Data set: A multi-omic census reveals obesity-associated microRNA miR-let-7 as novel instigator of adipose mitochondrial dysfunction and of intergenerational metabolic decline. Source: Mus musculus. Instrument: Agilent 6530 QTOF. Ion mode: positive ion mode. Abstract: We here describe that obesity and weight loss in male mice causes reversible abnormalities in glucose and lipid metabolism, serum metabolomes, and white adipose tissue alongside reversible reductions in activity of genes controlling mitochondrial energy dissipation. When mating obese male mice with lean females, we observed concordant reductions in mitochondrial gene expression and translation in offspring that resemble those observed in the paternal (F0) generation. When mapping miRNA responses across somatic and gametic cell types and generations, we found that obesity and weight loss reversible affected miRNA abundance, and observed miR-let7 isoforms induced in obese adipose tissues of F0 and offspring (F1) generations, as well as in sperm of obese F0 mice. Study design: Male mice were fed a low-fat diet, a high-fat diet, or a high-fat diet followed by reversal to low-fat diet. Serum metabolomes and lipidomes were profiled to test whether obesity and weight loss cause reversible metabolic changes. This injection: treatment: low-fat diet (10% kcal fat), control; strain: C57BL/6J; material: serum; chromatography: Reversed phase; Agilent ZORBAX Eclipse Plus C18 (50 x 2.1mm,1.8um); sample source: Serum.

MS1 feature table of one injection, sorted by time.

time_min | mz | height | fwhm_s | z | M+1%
2.89 | 142.963 | 8.9e2 | 5 | - | -
2.89 | 113.963 | 8.5e2 | 23 | - | -
2.89 | 223.103 | 8.0e2 | 1 | - | -
2.90 | 130.968 | 8.8e2 | 3 | - | -
2.90 | 138.964 | 7.0e2 | 8 | - | -
2.91 | 174.955 | 8.1e2 | 15 | - | -
2.91 | 172.958 | 1.7e3 | 4 | - | -
2.91 | 249.121 | 9.7e2 | 2 | - | -
2.91 | 441.298 | 6.8e2 | 10 | - | -
2.92 | 115.040 | 2.5e3 | 4 | - | -
2.92 | 227.995 | 1.5e3 | 5 | - | -
2.92 | 87.045 | 1.5e3 | 4 | - | -
2.92 | 154.971 | 1.5e3 | 3 | - | -
2.92 | 146.073 | 1.1e3 | 7 | - | -
2.92 | 162.111 | 6.9e2 | 3 | - | -
2.93 | 245.151 | 1.0e3 | 9 | - | -
2.93 | 109.076 | 9.8e2 | 14 | - | -
2.93 | 201.074 | 4.1e3 | 3 | - | -
2.94 | 119.088 | 6.8e2 | 9 | - | -
2.94 | 99.045 | 1.6e3 | 3 | - | -
2.94 | 290.160 | 7.1e2 | 3 | - | -
2.95 | 139.964 | 1.3e3 | 14 | - | -
2.95 | 151.035 | 1.1e3 | 15 | - | -
2.95 | 203.051 | 1.1e3 | 12 | - | -
2.96 | 128.070 | 8.5e2 | 8 | - | -
2.96 | 263.076 | 6.9e2 | 7 | - | -
2.97 | 186.075 | 1.0e3 | 11 | - | -
2.97 | 156.043 | 1.8e3 | 6 | - | -
2.97 | 257.966 | 8.3e2 | 4 | - | -
2.98 | 172.959 | 1.5e3 | 3 | - | -
2.98 | 167.011 | 1.6e3 | 3 | - | -
2.99 | 207.985 | 1.3e3 | 32 | - | -
2.99 | 124.086 | 1.3e3 | 27 | - | -
2.99 | 130.966 | 9.7e2 | 7 | - | -
2.99 | 152.028 | 7.7e2 | 6 | - | -
3.00 | 146.073 | 8.8e2 | 4 | - | -
3.00 | 198.000 | 9.9e2 | 3 | - | -
3.01 | 159.965 | 8.1e2 | 2 | - | -
3.02 | 128.067 | 6.9e2 | 5 | - | -
3.02 | 197.995 | 6.8e2 | 8 | - | -
3.02 | 130.008 | 3.2e3 | 115 | - | -
3.02 | 149.985 | 8.3e2 | 4 | - | -
3.02 | 194.121 | 7.4e2 | 3 | - | -
3.03 | 153.041 | 2.7e3 | 3 | - | -
3.03 | 279.134 | 1.2e3 | 4 | - | -
3.03 | 174.955 | 8.3e2 | 4 | - | -
3.03 | 152.024 | 1.0e3 | 14 | - | -
3.04 | 307.066 | 1.5e3 | 4 | - | -
3.04 | 223.991 | 1.5e3 | 15 | - | -
3.04 | 144.052 | 7.9e2 | 3 | - | -
3.05 | 159.001 | 1.4e3 | 2 | - | -
3.05 | 142.961 | 1.2e3 | 25 | - | -
3.05 | 253.026 | 9.9e2 | 4 | - | -
3.05 | 228.045 | 7.5e2 | 4 | - | -
3.05 | 184.985 | 1.0e3 | 30 | - | -
3.05 | 212.000 | 8.8e2 | 6 | - | -
3.07 | 101.080 | 1.0e3 | 6 | - | -
3.07 | 96.962 | 8.8e2 | 5 | - | -
3.07 | 90.008 | 9.5e2 | 8 | - | -
3.08 | 203.053 | 8.7e2 | 7 | - | -
3.08 | 156.045 | 1.7e3 | 5 | - | -
3.08 | 172.957 | 1.6e3 | 26 | - | -
3.08 | 419.313 | 9.3e2 | 14 | - | -
3.08 | 195.998 | 8.0e2 | 3 | - | -
3.08 | 123.056 | 7.8e2 | 5 | - | -
3.08 | 263.076 | 6.6e2 | 2 | - | -
3.09 | 193.932 | 7.2e2 | 2 | - | -
3.09 | 98.984 | 1.4e3 | 37 | - | -
3.09 | 151.037 | 1.0e3 | 6 | - | -
3.09 | 149.984 | 7.8e2 | 5 | - | -
3.10 | 130.966 | 9.5e2 | 18 | - | -
3.10 | 132.001 | 7.2e2 | 7 | - | -
3.10 | 139.965 | 1.5e3 | 3 | - | -
3.10 | 186.075 | 7.2e2 | 1 | - | -
3.11 | 131.930 | 9.4e2 | 27 | - | -
3.11 | 89.008 | 7.1e2 | 9 | - | -
3.11 | 199.986 | 6.7e2 | 4 | - | -
3.12 | 146.072 | 1.2e3 | 10 | - | -
3.12 | 171.991 | 8.8e2 | 6 | - | -
3.12 | 91.504 | 7.5e2 | 5 | - | -
3.13 | 154.969 | 1.3e3 | 5 | - | -
3.13 | 113.962 | 7.6e2 | 6 | - | -
3.14 | 127.038 | 7.5e2 | 2 | - | -
3.14 | 959.964 | 9.3e2 | 31 | - | -
3.15 | 156.042 | 1.6e3 | 3 | - | -
3.15 | 263.078 | 7.4e2 | 5 | - | -
3.18 | 154.971 | 1.2e3 | 4 | - | -
3.18 | 181.988 | 9.2e2 | 17 | - | -
3.18 | 257.967 | 8.6e2 | 14 | - | -
3.18 | 123.060 | 6.6e2 | 4 | - | -
3.18 | 84.960 | 1.3e3 | 21 | - | -
3.18 | 128.071 | 8.9e2 | 5 | - | -
3.19 | 152.027 | 8.7e2 | 6 | - | -
3.19 | 127.039 | 6.6e2 | 19 | - | -
3.19 | 97.969 | 3.3e3 | 69 | - | -
3.20 | 176.127 | 1.4e3 | 3 | - | -
3.20 | 140.960 | 9.8e2 | 1 | - | -
3.20 | 160.075 | 9.4e2 | 5 | - | -
3.21 | 234.029 | 9.7e2 | 4 | - | -
3.21 | 113.964 | 7.1e2 | 4 | - | -
3.21 | 183.989 | 9.4e2 | 10 | - | -
3.22 | 151.035 | 9.1e2 | 6 | - | -
3.24 | 186.074 | 8.7e2 | 6 | - | -
3.24 | 140.963 | 8.3e2 | 4 | - | -
3.24 | 197.998 | 8.0e2 | 12 | - | -
3.24 | 138.966 | 8.0e2 | 7 | - | -
3.24 | 236.938 | 7.5e2 | 4 | - | -
3.24 | 203.051 | 7.0e2 | 3 | - | -
3.24 | 110.010 | 1.4e3 | 35 | - | -
3.24 | 195.995 | 1.2e3 | 6 | - | -
3.24 | 160.079 | 1.0e3 | 4 | - | -
3.25 | 146.076 | 1.0e3 | 5 | - | -
3.25 | 128.071 | 7.9e2 | 3 | - | -
3.26 | 152.025 | 9.3e2 | 7 | - | -
3.26 | 113.963 | 8.3e2 | 9 | - | -
3.27 | 151.036 | 1.0e3 | 15 | - | -
3.27 | 177.103 | 8.6e2 | 6 | - | -
3.27 | 143.961 | 7.3e2 | 5 | - | -
3.27 | 128.069 | 7.6e2 | 5 | - | -
3.28 | 340.158 | 9.1e2 | 8 | - | -
3.28 | 89.009 | 7.3e2 | 3 | - | -
3.29 | 655.169 | 2.4e3 | 5 | 1 | 32
3.29 | 224.127 | 1.4e3 | 16 | - | -
3.29 | 269.110 | 9.0e2 | 4 | - | -
3.29 | 419.315 | 8.7e2 | 5 | - | -
3.30 | 136.051 | 2.0e3 | 27 | - | -
3.30 | 943.991 | 1.8e3 | 83 | - | -
3.30 | 159.004 | 1.3e3 | 3 | - | -
3.30 | 170.082 | 1.0e3 | 3 | - | -
3.30 | 130.046 | 1.0e3 | 3 | - | -
3.31 | 139.964 | 1.2e3 | 14 | - | -
3.32 | 143.958 | 6.9e2 | 5 | - | -
3.32 | 145.049 | 1.8e3 | 23 | - | -
3.32 | 96.961 | 8.1e2 | 5 | - | -
3.32 | 213.086 | 7.9e2 | 4 | - | -
3.33 | 108.962 | 8.6e2 | 4 | - | -
3.34 | 223.991 | 1.8e3 | 7 | - | -
3.34 | 145.046 | 2.0e3 | 2 | - | -
3.34 | 102.127 | 1.1e3 | 9 | - | -
3.35 | 160.075 | 9.0e2 | 12 | - | -
3.35 | 200.995 | 8.3e2 | 8 | - | -
3.35 | 149.986 | 7.4e2 | 11 | - | -
3.36 | 245.149 | 1.3e3 | 9 | - | -
3.36 | 130.045 | 1.1e3 | 4 | - | -
3.36 | 146.072 | 1.0e3 | 3 | - | -
3.36 | 320.097 | 3.3e3 | 3 | - | -
3.36 | 336.068 | 1.7e3 | 4 | - | -
3.36 | 298.114 | 1.1e3 | 2 | - | -
3.36 | 263.075 | 1.0e3 | 3 | - | -
3.36 | 433.155 | 6.8e2 | 3 | - | -
3.37 | 158.962 | 3.7e3 | 46 | - | -
3.37 | 192.067 | 2.1e3 | 3 | - | -
3.37 | 195.993 | 1.3e3 | 18 | - | -
3.37 | 154.968 | 1.2e3 | 11 | - | -
3.37 | 195.120 | 6.9e2 | 5 | - | -
3.37 | 156.044 | 2.3e3 | 21 | - | -
3.37 | 167.013 | 1.8e3 | 40 | - | -
3.37 | 159.005 | 1.3e3 | 3 | - | -
3.37 | 371.196 | 7.4e2 | 5 | - | -
3.38 | 142.963 | 1.1e3 | 7 | - | -
3.39 | 224.129 | 1.2e3 | 8 | - | -
3.39 | 195.116 | 7.8e2 | 4 | - | -
3.40 | 140.961 | 1.0e3 | 11 | - | -
3.40 | 128.068 | 9.9e2 | 5 | - | -
3.41 | 150.057 | 9.4e2 | 4 | - | -
3.41 | 301.084 | 8.8e2 | 3 | - | -
3.41 | 367.149 | 3.4e3 | 3 | 1 | 21
3.41 | 146.077 | 1.4e3 | 8 | - | -
3.41 | 186.076 | 9.1e2 | 21 | - | -
3.42 | 159.968 | 1.1e3 | 26 | - | -
3.42 | 152.024 | 8.7e2 | 4 | - | -
3.43 | 109.075 | 1.2e3 | 14 | - | -
3.43 | 175.104 | 7.8e2 | 3 | - | -
3.44 | 90.509 | 1.4e3 | 8 | - | -
3.44 | 181.990 | 7.7e2 | 3 | - | -
3.44 | 139.049 | 7.4e2 | 5 | - | -
3.45 | 136.051 | 2.0e3 | 4 | - | -
3.45 | 124.088 | 9.6e2 | 3 | - | -
3.45 | 184.985 | 9.5e2 | 3 | - | -
3.45 | 96.960 | 7.7e2 | 5 | - | -
3.45 | 223.991 | 1.3e3 | 4 | - | -
3.45 | 102.128 | 9.3e2 | 10 | - | -
3.45 | 182.086 | 7.5e2 | 7 | - | -
3.46 | 505.225 | 2.6e3 | 2 | - | -
3.46 | 194.118 | 2.4e3 | 8 | - | -
3.46 | 173.078 | 1.1e3 | 5 | - | -
3.46 | 61.036 | 7.1e2 | 6 | - | -
3.46 | 224.127 | 1.4e3 | 2 | - | -
3.47 | 392.168 | 1.5e3 | 2 | - | -
3.47 | 110.011 | 1.4e3 | 11 | - | -
3.47 | 207.984 | 8.5e2 | 5 | - | -
3.47 | 441.296 | 7.0e2 | 9 | - | -
3.48 | 263.076 | 9.2e2 | 8 | - | -
3.48 | 378.133 | 2.5e3 | 2 | - | -
3.48 | 210.051 | 2.4e3 | 4 | - | -
3.48 | 401.127 | 1.1e3 | 3 | - | -
3.48 | 265.154 | 6.9e2 | 3 | - | -
3.49 | 188.069 | 4.0e3 | 3 | - | -
3.49 | 265.821 | 1.5e3 | 2 | - | -
3.49 | 572.144 | 1.5e3 | 3 | - | -
